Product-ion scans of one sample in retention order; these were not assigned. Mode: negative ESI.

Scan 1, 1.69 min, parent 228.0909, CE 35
56.9945 70
59.0126 60
79.9561 449
96.9588 999
141.0005 70
152.0424 57
156.0115 205
188.9385 408
206.9494 200
228.0903 248

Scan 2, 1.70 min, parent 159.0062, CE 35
65.0133 118
75.0039 133
78.9176 999
93.0526 93
95.0100 90
99.0039 120
106.0397 68
113.0032 89
113.0959 404
115.0751 88
118.9408 84
119.0101 219
132.0556 133
133.0095 187
139.0003 59
139.0164 157

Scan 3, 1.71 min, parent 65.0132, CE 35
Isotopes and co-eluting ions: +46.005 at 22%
54.9000 8
65.0133 999

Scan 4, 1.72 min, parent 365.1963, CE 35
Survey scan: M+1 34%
59.0126 539
69.0333 263
71.0126 309
73.0282 373
83.0490 400
84.0204 200
93.0333 175
95.0490 321
97.0283 222
97.0646 214
99.0439 154
109.0647 731
111.0438 237
113.0595 225
115.0390 284
121.0649 213
135.0803 205
145.0495 265
149.0961 199
151.0755 215
155.0704 150
167.1067 170
189.1277 202
195.1021 152
207.1385 301
329.1762 265
347.1858 219
365.1965 999

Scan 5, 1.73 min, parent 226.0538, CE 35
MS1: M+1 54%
57.0333 999
92.0492 54
141.0005 234
146.0530 65
151.0387 41
156.0115 819
182.1259 59
226.0539 538

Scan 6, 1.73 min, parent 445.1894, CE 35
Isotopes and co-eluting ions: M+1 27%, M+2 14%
79.9561 196
96.9588 999
445.1894 606

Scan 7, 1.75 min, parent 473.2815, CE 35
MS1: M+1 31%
60.0491 6
61.9871 9
78.9579 9
79.9560 6
82.9458 6
96.9587 20
114.0757 6
204.1967 8
205.1593 63
216.1205 13
216.1330 40
271.8613 7
316.8261 7
352.8764 6
457.2517 37
473.2825 999

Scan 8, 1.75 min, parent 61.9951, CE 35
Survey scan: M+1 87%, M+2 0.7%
60.9919 6
61.9872 999
61.9952 352

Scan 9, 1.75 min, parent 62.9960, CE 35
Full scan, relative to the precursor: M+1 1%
60.9919 6
62.9961 999

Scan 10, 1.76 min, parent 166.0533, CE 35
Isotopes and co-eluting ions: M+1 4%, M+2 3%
79.9560 483
80.9639 39
166.0533 999

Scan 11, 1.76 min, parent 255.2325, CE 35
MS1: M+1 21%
255.0872 6
255.2327 999

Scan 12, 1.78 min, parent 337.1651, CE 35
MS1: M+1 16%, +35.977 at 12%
59.0126 479
69.0333 356
71.0490 350
81.0332 306
83.0490 409
84.0204 999
85.0281 308
95.0489 717
96.9588 354
97.0280 195
97.0646 366
99.0440 367
109.0645 290
111.0437 230
113.0595 506
121.0645 285
123.0438 204
123.0804 544
135.0801 199
139.0751 192
141.0545 216
151.0756 375
163.0753 182
167.0704 274
179.1068 210
181.0861 197
319.1538 261
337.1653 595

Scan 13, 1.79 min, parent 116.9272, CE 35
73.0282 16
90.0084 12
99.9245 188
116.9273 999

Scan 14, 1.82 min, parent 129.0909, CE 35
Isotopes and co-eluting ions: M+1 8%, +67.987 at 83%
82.9207 22
106.1418 24
111.0436 25
117.8448 25
129.0910 999

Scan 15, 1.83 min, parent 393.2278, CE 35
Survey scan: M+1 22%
57.0333 66
59.0126 157
69.0333 88
71.0125 54
71.0490 77
83.0489 143
85.0282 124
87.0074 42
87.0440 47
95.0490 111
96.9588 55
97.0284 68
97.0646 107
99.0438 45
101.0232 108
106.0414 45
109.0647 68
111.0441 63
113.0599 41
123.0443 49
135.0805 153
141.0547 54
153.0911 83
181.0857 43
193.1229 102
221.1176 54
375.2176 44
393.2283 999

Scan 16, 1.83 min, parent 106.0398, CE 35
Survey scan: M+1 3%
59.9953 44
64.0180 105
65.0133 124
79.0290 6
106.0398 999

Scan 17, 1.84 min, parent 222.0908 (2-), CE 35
79.9561 986
95.9510 47
96.9588 999
222.0909 328

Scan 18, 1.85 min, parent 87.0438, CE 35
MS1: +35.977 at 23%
56.0423 28
69.8915 33
87.0439 999

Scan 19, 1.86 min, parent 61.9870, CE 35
60.9919 6
61.9871 999
61.9952 362

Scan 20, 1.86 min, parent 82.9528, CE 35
66.9580 54
82.9529 999

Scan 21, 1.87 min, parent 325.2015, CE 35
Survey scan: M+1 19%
57.0333 48
59.0126 42
69.0333 29
71.0126 18
71.0490 15
83.0489 22
84.0204 20
85.0282 239
97.0282 21
97.0645 33
129.0546 16
141.0910 117
163.1118 18
167.1068 23
169.0860 27
181.1225 360
183.0114 25
209.1176 33
249.1493 43
289.1809 36
307.1913 23
325.2021 999

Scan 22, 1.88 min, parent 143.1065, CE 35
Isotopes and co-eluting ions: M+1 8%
65.0132 20
99.9245 35
143.1067 999

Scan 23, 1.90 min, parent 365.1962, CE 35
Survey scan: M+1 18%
57.0333 113
59.0126 567
69.0333 211
71.0126 213
71.0490 231
73.0282 109
83.0489 177
85.0282 105
95.0490 225
97.0283 120
97.0646 110
109.0646 419
111.0439 153
115.0388 424
121.0647 185
123.0802 124
129.0546 122
135.0804 128
147.0807 107
149.0963 155
151.0753 107
161.0961 127
163.1118 118
181.0861 274
221.1178 208
329.1762 165
347.1867 203
365.1969 999

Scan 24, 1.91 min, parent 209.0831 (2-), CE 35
59.0126 85
69.0333 41
71.0126 40
71.0489 41
79.9561 999
83.0489 50
95.9510 112
96.9588 870
121.0283 43
147.1169 70
153.0910 53
165.1276 73
191.1070 54
209.0828 370
215.9433 94

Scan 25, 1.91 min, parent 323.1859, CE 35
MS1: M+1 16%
57.0333 197
59.0126 95
69.0333 147
71.0126 61
71.0490 45
83.0490 55
84.0204 69
85.0282 962
95.0490 49
97.0284 40
97.0646 132
101.0595 41
121.1012 54
125.0596 54
135.1167 46
139.0755 58
167.1068 115
179.1069 238
203.1433 75
243.1754 48
287.1653 110
305.1755 54
323.1862 999

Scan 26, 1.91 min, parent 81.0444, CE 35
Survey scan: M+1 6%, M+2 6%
64.0180 42
65.0133 184
81.0445 999

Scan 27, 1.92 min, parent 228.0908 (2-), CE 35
59.0126 84
79.9561 897
95.9510 90
96.9589 999
188.9386 58
228.0908 366
397.1691 55

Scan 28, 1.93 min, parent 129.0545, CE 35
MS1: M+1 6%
59.0126 371
65.0132 248
85.0281 254
129.0548 999

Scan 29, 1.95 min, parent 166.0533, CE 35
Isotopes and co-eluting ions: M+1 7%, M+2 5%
79.9561 476
80.9639 36
166.0534 999

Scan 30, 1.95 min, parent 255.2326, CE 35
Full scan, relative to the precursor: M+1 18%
125.0597 28
135.0439 8
153.0547 18
179.0343 10
255.2327 999

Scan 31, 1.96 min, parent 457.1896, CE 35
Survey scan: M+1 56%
79.9561 218
96.9588 999
221.1175 77
377.2328 43
413.2404 51
457.1904 629

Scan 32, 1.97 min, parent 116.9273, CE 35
73.0281 11
90.0085 11
99.9245 175
116.9273 999

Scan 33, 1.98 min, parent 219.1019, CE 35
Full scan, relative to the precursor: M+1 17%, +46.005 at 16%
59.0126 300
60.8977 40
65.0384 96
69.0332 56
80.9638 70
81.0334 50
83.0489 176
91.0540 58
93.0332 55
96.9590 52
107.0491 43
107.0855 42
109.0646 92
119.0490 64
121.0647 143
135.1609 45
145.0650 58
147.0439 71
147.0805 123
157.1012 125
173.0595 55
173.0959 77
175.0390 168
175.0756 106
175.1120 999
217.0863 87
219.1018 563

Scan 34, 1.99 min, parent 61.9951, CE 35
60.9919 7
61.9871 999
61.9952 401

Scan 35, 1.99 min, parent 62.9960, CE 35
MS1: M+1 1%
62.9961 999

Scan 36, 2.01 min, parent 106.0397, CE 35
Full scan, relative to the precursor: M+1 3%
59.9953 32
64.0180 103
65.0132 144
79.0289 6
106.0398 999

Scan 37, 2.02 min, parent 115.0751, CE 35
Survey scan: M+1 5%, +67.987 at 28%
50.8990 15
59.0126 19
71.0125 15
71.0490 28
73.0395 31
79.0286 16
97.9300 37
115.0752 999

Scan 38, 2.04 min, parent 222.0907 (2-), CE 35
79.9561 972
95.9510 54
96.9588 999
216.3816 66
222.0909 281

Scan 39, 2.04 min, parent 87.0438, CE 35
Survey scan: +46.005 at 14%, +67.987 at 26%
72.0946 29
80.9836 32
87.0439 999

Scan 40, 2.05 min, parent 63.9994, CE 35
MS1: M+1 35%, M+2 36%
56.6167 22
63.9994 999

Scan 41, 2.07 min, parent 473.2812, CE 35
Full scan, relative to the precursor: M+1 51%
61.9871 10
66.9162 6
78.9578 10
82.9529 14
91.0568 5
205.1591 83
267.1129 7
306.3825 6
429.2514 11
457.2513 40
473.2822 999

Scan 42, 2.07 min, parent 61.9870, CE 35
60.9919 7
61.9871 999
61.9952 400

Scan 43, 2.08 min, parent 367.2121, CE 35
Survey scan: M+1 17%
59.0126 213
69.0333 76
71.0126 86
71.0490 39
73.0283 52
81.0333 34
83.0490 108
85.0283 71
95.0490 122
97.0282 46
97.0646 54
109.0647 65
111.0438 44
115.0389 398
121.0647 45
123.0439 58
123.0803 33
127.0754 33
135.0804 114
145.0496 138
149.0961 52
153.0910 33
155.0704 59
167.1069 111
195.1020 99
215.1437 39
349.2028 51
367.2123 999

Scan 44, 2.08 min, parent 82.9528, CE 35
66.9579 53
82.9528 999

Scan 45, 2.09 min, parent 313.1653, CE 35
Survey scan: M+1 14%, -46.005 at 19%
59.0126 163
69.0335 99
83.0490 297
84.0204 192
85.0283 95
95.0490 225
101.0595 169
109.0646 357
113.0594 95
121.0648 123
123.0804 999
127.0753 520
129.0547 165
135.0805 104
137.0961 189
141.0912 140
143.0705 237
149.0962 304
161.0963 169
167.0704 683
179.1071 104
181.0862 438
193.0865 121
215.7472 277
223.0972 172
277.1442 120
295.1545 322
313.1645 779

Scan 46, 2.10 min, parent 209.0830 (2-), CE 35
79.9561 999
95.9510 97
96.9588 884
209.0829 295

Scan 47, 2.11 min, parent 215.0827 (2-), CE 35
65.9570 53
66.9648 108
79.9561 393
85.0282 68
96.9588 999
147.0998 42
149.1154 92
171.1018 42
215.0832 186

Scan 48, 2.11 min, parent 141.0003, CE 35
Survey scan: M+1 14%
63.9412 133
63.9611 905
73.9596 130
74.9925 999
87.0373 126
88.8879 132
92.9050 136
97.0648 128
99.0552 132
114.0084 206
141.0004 681

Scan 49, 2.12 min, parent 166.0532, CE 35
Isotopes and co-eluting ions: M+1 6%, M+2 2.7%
79.9561 468
80.9639 41
166.0534 999

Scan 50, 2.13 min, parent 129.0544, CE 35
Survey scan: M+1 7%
58.9991 245
59.0126 316
65.0133 287
83.0490 334
85.0283 487
93.9629 316
100.9106 307
111.0439 320
129.0544 999

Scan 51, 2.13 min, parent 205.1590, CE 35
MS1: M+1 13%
56.9945 38
59.9841 9
79.9561 10
161.0231 12
161.0598 6
161.0964 22
166.0534 23
189.1277 8
205.1591 999

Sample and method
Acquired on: Q Exactive
Preparation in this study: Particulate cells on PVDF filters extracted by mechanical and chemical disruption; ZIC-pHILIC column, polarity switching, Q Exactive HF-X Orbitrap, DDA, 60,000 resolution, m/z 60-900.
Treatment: 13C7,15N-labelled homarine
Dose: 90 nM
Material: marine particulate matter on filter
Setting: Puget Sound seawater, 8 m depth, summer
Time: 96 hours
Latitude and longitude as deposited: 48.15 N, 123.01 W
Method: HILIC negative mode DDA
Project: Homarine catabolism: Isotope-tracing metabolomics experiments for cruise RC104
